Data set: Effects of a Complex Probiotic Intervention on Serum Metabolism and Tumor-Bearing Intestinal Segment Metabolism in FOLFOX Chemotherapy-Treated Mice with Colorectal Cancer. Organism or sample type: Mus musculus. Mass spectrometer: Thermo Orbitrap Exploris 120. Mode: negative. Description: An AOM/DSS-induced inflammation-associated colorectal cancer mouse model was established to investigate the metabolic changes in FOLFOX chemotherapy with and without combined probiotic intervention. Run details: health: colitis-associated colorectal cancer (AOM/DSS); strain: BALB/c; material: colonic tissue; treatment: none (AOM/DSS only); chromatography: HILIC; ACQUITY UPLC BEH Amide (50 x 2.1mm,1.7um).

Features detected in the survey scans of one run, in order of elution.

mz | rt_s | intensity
245.076 | 217 | 9.2e4
121.032 | 218 | 9.9e5
189.012 | 218 | 4.8e5
344.957 | 218 | 3.2e5
231.098 | 218 | 2.7e5
186.038 | 218 | 2.5e5
302.947 | 218 | 1.1e5
262.954 | 218 | 3.2e5
77.054 | 218 | 2.7e5
365.030 | 218 | 2.4e5
220.944 | 218 | 1.2e5
213.048 | 218 | 1.1e5
254.014 | 219 | 5.0e5
131.034 | 219 | 4.5e5
99.008 | 219 | 3.7e5
368.009 | 219 | 2.6e5
221.004 | 219 | 2.5e5
346.028 | 219 | 2.2e5
381.008 | 219 | 2.0e5
303.006 | 219 | 1.8e5
282.957 | 219 | 1.7e5
286.006 | 219 | 1.7e5
450.012 | 219 | 1.6e5
201.996 | 219 | 1.2e5
383.983 | 219 | 1.1e5
217.002 | 220 | 7.1e5
188.056 | 220 | 6.7e5
215.032 | 220 | 3.8e5
283.028 | 220 | 3.3e5
495.168 | 220 | 3.3e5
264.024 | 220 | 3.2e5
76.039 | 220 | 2.9e5
266.999 | 220 | 2.0e5
120.029 | 220 | 1.6e5
282.035 | 220 | 1.1e5
204.004 | 220 | 1.1e5
200.032 | 221 | 1.2e6
298.113 | 221 | 5.2e5
562.124 | 221 | 4.9e5
311.108 | 221 | 4.5e5
399.003 | 221 | 4.2e5
362.084 | 221 | 3.5e5
504.082 | 221 | 2.6e5
502.103 | 221 | 2.4e5
586.084 | 221 | 2.2e5
244.166 | 221 | 2.1e5
193.035 | 221 | 2.1e5
496.095 | 221 | 2.0e5
481.006 | 221 | 1.9e5
483.096 | 221 | 1.9e5
356.993 | 221 | 1.6e5
518.077 | 221 | 1.4e5
584.105 | 221 | 1.2e5
232.045 | 221 | 1.2e5
173.009 | 221 | 1.2e5
520.056 | 221 | 1.2e5
414.978 | 221 | 1.1e5
565.099 | 221 | 1.0e5
602.059 | 221 | 1.0e5
164.011 | 221 | 9.7e4
212.032 | 221 | 9.5e4
332.046 | 221 | 9.1e4
420.100 | 221 | 4.6e5
679.181 | 221 | 3.3e5
317.001 | 221 | 3.3e5
279.024 | 221 | 3.0e5
274.990 | 221 | 3.0e5
123.902 | 221 | 2.7e5
521.127 | 221 | 1.9e5
154.062 | 221 | 1.9e5
127.051 | 221 | 1.6e5
113.035 | 221 | 1.3e5
474.104 | 221 | 1.2e5
755.175 | 221 | 9.1e4
695.153 | 221 | 8.7e4
830.319 | 222 | 1.1e6
595.199 | 222 | 1.1e6
657.199 | 222 | 9.9e5
318.095 | 222 | 6.3e5
914.300 | 222 | 5.3e5
912.322 | 222 | 5.0e5
576.192 | 222 | 4.4e5
739.201 | 222 | 4.4e5
513.196 | 222 | 4.2e5
575.196 | 222 | 4.2e5
597.178 | 222 | 4.1e5
852.301 | 222 | 4.1e5
400.097 | 222 | 3.7e5
677.202 | 222 | 3.6e5
256.095 | 222 | 3.5e5
338.097 | 222 | 3.5e5
197.021 | 222 | 3.3e5
402.163 | 222 | 3.2e5
195.050 | 222 | 2.7e5
299.016 | 222 | 2.5e5
354.071 | 222 | 2.5e5
439.123 | 222 | 2.1e5
152.995 | 222 | 2.1e5
996.303 | 222 | 2.1e5
611.172 | 222 | 1.9e5
361.136 | 222 | 1.9e5
192.987 | 222 | 1.9e5
693.176 | 222 | 1.8e5
458.125 | 222 | 1.8e5
659.175 | 222 | 1.7e5
671.194 | 222 | 1.5e5
257.042 | 222 | 1.5e5
492.100 | 222 | 1.4e5
659.264 | 222 | 1.4e5
388.147 | 222 | 1.3e5
741.177 | 222 | 1.3e5
125.899 | 222 | 1.2e5
714.235 | 222 | 1.2e5
994.324 | 222 | 1.2e5
231.059 | 222 | 1.1e5
361.027 | 222 | 1.1e5
292.071 | 222 | 9.4e4
330.058 | 222 | 9.2e4
211.996 | 222 | 1.1e6
559.202 | 222 | 8.2e5
293.175 | 222 | 5.3e5
414.092 | 222 | 3.8e5
284.089 | 222 | 3.4e5
563.173 | 222 | 2.6e5
396.081 | 222 | 2.5e5
401.092 | 222 | 2.3e5
130.050 | 222 | 2.1e5
623.194 | 222 | 2.0e5
541.191 | 222 | 1.9e5
114.019 | 222 | 1.7e5
272.085 | 222 | 1.6e5
187.108 | 222 | 1.5e5
255.983 | 222 | 1.5e5
234.998 | 222 | 1.3e5
210.053 | 223 | 1.2e6
228.063 | 223 | 1.0e6
436.074 | 223 | 2.1e5
216.023 | 223 | 2.0e5
384.103 | 223 | 1.8e5
305.074 | 223 | 1.4e5
256.980 | 223 | 1.3e5
220.982 | 223 | 1.2e5
142.025 | 223 | 1.2e5
138.980 | 223 | 9.1e4
553.152 | 224 | 5.9e5
147.029 | 224 | 4.7e5
457.134 | 224 | 3.3e5
275.099 | 224 | 1.2e5
179.038 | 224 | 8.5e4
471.150 | 224 | 1.3e6
378.053 | 224 | 9.6e5
403.147 | 224 | 4.7e5
425.129 | 224 | 4.5e5
217.046 | 224 | 3.9e5
236.029 | 224 | 3.3e5
533.088 | 224 | 2.9e5
460.057 | 224 | 2.8e5
135.980 | 224 | 2.5e5
640.184 | 224 | 2.1e5
409.161 | 224 | 2.1e5
431.142 | 224 | 2.0e5
312.025 | 224 | 1.9e5
394.027 | 224 | 1.7e5
400.035 | 224 | 1.4e5
549.061 | 224 | 1.3e5
542.059 | 224 | 1.2e5
318.032 | 224 | 1.1e5
241.046 | 224 | 8.7e4
416.009 | 224 | 8.7e4
476.031 | 224 | 8.6e4
230.066 | 224 | 8.5e4
215.045 | 224 | 8.2e4
181.014 | 224 | 8.1e4
299.025 | 225 | 1.2e6
429.103 | 225 | 7.8e5
487.068 | 225 | 3.5e5
620.120 | 225 | 3.4e5
421.038 | 225 | 2.5e5
642.103 | 225 | 2.3e5
227.043 | 225 | 2.2e5
261.072 | 225 | 2.2e5
536.062 | 225 | 1.9e5
467.058 | 225 | 1.8e5
666.141 | 225 | 1.8e5
334.006 | 225 | 1.8e5
626.134 | 225 | 1.7e5
493.082 | 225 | 1.4e5
509.055 | 225 | 1.1e5
569.070 | 225 | 1.1e5
405.064 | 226 | 1.0e6
389.096 | 226 | 8.9e5
128.035 | 226 | 8.8e5
102.056 | 226 | 5.4e5
411.078 | 226 | 4.4e5
574.100 | 226 | 4.2e5
151.056 | 226 | 3.8e5
327.107 | 226 | 3.7e5
580.113 | 226 | 3.0e5
134.049 | 226 | 2.7e5
399.057 | 226 | 2.6e5
552.117 | 226 | 2.5e5
596.083 | 226 | 2.5e5
468.060 | 226 | 2.4e5
107.066 | 226 | 2.2e5
558.132 | 226 | 2.1e5
162.030 | 226 | 1.8e5
503.042 | 226 | 1.8e5
590.073 | 226 | 1.6e5
490.042 | 226 | 1.5e5
602.095 | 226 | 1.5e5
427.052 | 226 | 1.2e5
474.074 | 226 | 1.0e5
246.996 | 226 | 9.3e4
245.970 | 226 | 9.0e4
314.096 | 226 | 8.9e4
147.042 | 226 | 8.2e4
612.056 | 226 | 7.9e4
618.068 | 226 | 7.9e4
237.036 | 226 | 1.2e6
337.061 | 226 | 9.3e5
343.075 | 226 | 8.6e5
256.044 | 226 | 6.7e5
359.043 | 226 | 5.9e5
266.004 | 226 | 5.5e5
228.048 | 226 | 5.3e5
365.057 | 226 | 5.2e5
234.062 | 226 | 3.1e5
353.036 | 226 | 2.8e5
272.017 | 226 | 2.6e5
375.017 | 226 | 2.4e5
381.030 | 226 | 2.4e5
534.093 | 226 | 2.0e5
349.089 | 226 | 1.9e5
331.054 | 226 | 1.8e5
259.018 | 226 | 1.7e5
528.080 | 226 | 1.6e5
160.025 | 226 | 1.5e5
512.111 | 226 | 1.5e5
422.040 | 226 | 1.5e5
441.046 | 226 | 1.4e5
506.098 | 226 | 1.4e5
550.064 | 226 | 1.3e5
184.001 | 226 | 1.3e5
228.036 | 226 | 1.3e5
444.023 | 226 | 1.2e5
457.020 | 226 | 1.2e5
287.985 | 226 | 1.2e5
371.071 | 226 | 1.1e5
404.103 | 226 | 1.1e5
556.075 | 226 | 1.1e5
324.092 | 226 | 1.1e5
447.060 | 226 | 1.0e5
428.053 | 226 | 9.6e4
310.038 | 226 | 9.5e4
316.042 | 226 | 8.6e4
450.035 | 226 | 8.3e4
229.011 | 227 | 6.9e5
332.033 | 227 | 5.2e5
253.004 | 227 | 3.4e5
338.047 | 227 | 2.2e5
348.007 | 227 | 2.0e5
414.035 | 227 | 1.8e5
335.007 | 227 | 1.3e5
463.033 | 227 | 1.2e5
354.020 | 227 | 1.0e5
268.978 | 227 | 1.0e5
290.022 | 227 | 1.0e5
372.025 | 227 | 9.7e4
244.013 | 227 | 9.4e4
259.056 | 227 | 8.2e4
420.050 | 227 | 8.1e4
331.042 | 228 | 7.9e5
430.009 | 228 | 9.7e4
387.999 | 228 | 8.0e4
301.064 | 229 | 4.2e5
247.093 | 229 | 2.5e5
522.031 | 229 | 1.9e5
388.108 | 229 | 1.4e5
374.977 | 229 | 1.0e6
214.995 | 229 | 6.3e5
376.974 | 229 | 6.0e5
300.048 | 229 | 5.3e5
136.964 | 229 | 5.0e5
203.030 | 229 | 3.8e5
378.973 | 229 | 3.6e5
456.980 | 229 | 2.6e5
273.036 | 229 | 1.9e5
323.046 | 229 | 1.9e5
307.078 | 229 | 1.8e5
71.014 | 229 | 1.7e5
270.001 | 229 | 1.3e5
392.948 | 229 | 1.1e5
512.011 | 229 | 1.1e5
268.022 | 229 | 1.1e5
369.066 | 229 | 1.0e5
299.064 | 229 | 9.8e4
329.060 | 229 | 8.6e4
217.007 | 230 | 1.1e6
115.003 | 230 | 1.0e6
382.099 | 230 | 3.1e5
345.029 | 230 | 1.5e5
300.011 | 230 | 1.5e5
218.967 | 230 | 1.3e5
317.027 | 230 | 1.0e5
236.014 | 231 | 1.1e6
287.049 | 231 | 6.8e5
251.988 | 231 | 4.8e5
318.017 | 231 | 4.2e5
217.991 | 231 | 3.4e5
154.012 | 231 | 3.4e5
214.033 | 231 | 3.1e5
238.989 | 231 | 2.5e5
309.030 | 231 | 2.3e5
333.991 | 231 | 2.1e5
349.053 | 231 | 1.9e5
400.020 | 231 | 1.8e5
331.013 | 231 | 1.7e5
365.030 | 231 | 1.4e5
320.992 | 231 | 1.2e5
317.074 | 231 | 1.2e5
214.020 | 231 | 1.2e5
346.986 | 231 | 1.0e5
288.033 | 231 | 1.0e5
402.997 | 231 | 9.7e4
229.998 | 231 | 8.7e4
236.998 | 231 | 8.5e4
373.984 | 231 | 8.2e4
318.058 | 231 | 5.0e5
305.022 | 231 | 2.8e5
283.028 | 231 | 2.3e5
301.032 | 231 | 2.3e5
415.994 | 231 | 1.2e5
286.032 | 231 | 1.1e5
273.970 | 231 | 8.3e4
241.022 | 231 | 8.0e4
217.082 | 232 | 9.6e5
322.066 | 232 | 4.0e5
303.059 | 232 | 2.7e5
404.069 | 232 | 2.7e5
236.004 | 232 | 1.9e5
189.012 | 232 | 1.1e5
328.983 | 232 | 1.0e5
344.957 | 232 | 9.9e4
463.009 | 232 | 9.5e4
304.043 | 232 | 8.5e4
336.966 | 232 | 7.9e4
258.046 | 232 | 7.9e4
219.999 | 233 | 1.0e6
353.035 | 233 | 3.0e5
211.012 | 233 | 2.4e5
428.058 | 233 | 2.3e5
375.018 | 233 | 1.7e5
384.004 | 233 | 1.5e5
203.022 | 233 | 1.4e5
235.972 | 233 | 1.3e5
202.026 | 233 | 1.1e5
466.008 | 233 | 9.7e4
332.110 | 233 | 9.3e4
386.032 | 233 | 8.9e4
254.014 | 234 | 7.9e5
302.001 | 234 | 5.2e5
308.055 | 234 | 3.2e5
317.975 | 234 | 2.9e5
240.870 | 234 | 2.2e5
238.869 | 234 | 1.8e5
237.870 | 234 | 1.6e5
234.871 | 234 | 1.4e5
381.007 | 234 | 1.3e5
239.871 | 234 | 9.7e4
236.870 | 234 | 9.6e4
158.009 | 234 | 9.2e4
242.872 | 234 | 8.8e4
447.033 | 234 | 8.4e4
278.000 | 235 | 2.1e5
255.059 | 235 | 1.9e5
328.058 | 235 | 1.5e5
247.989 | 235 | 1.3e5
282.957 | 235 | 1.1e5
360.988 | 235 | 9.2e4
274.104 | 236 | 6.3e5
203.067 | 236 | 5.3e5
313.930 | 236 | 2.7e5
172.957 | 236 | 2.7e5
399.979 | 236 | 1.5e5
435.039 | 236 | 1.3e5
356.170 | 236 | 1.2e5
244.007 | 236 | 8.9e4
460.000 | 236 | 8.8e4
283.104 | 236 | 8.2e4
235.953 | 236 | 9.9e5
201.025 | 236 | 9.6e5
306.075 | 236 | 7.0e5
202.035 | 236 | 5.3e5
171.006 | 236 | 5.0e5
219.061 | 236 | 4.6e5
295.993 | 236 | 4.0e5
405.030 | 236 | 3.7e5
362.022 | 236 | 3.3e5
343.015 | 236 | 3.2e5
377.997 | 236 | 3.0e5
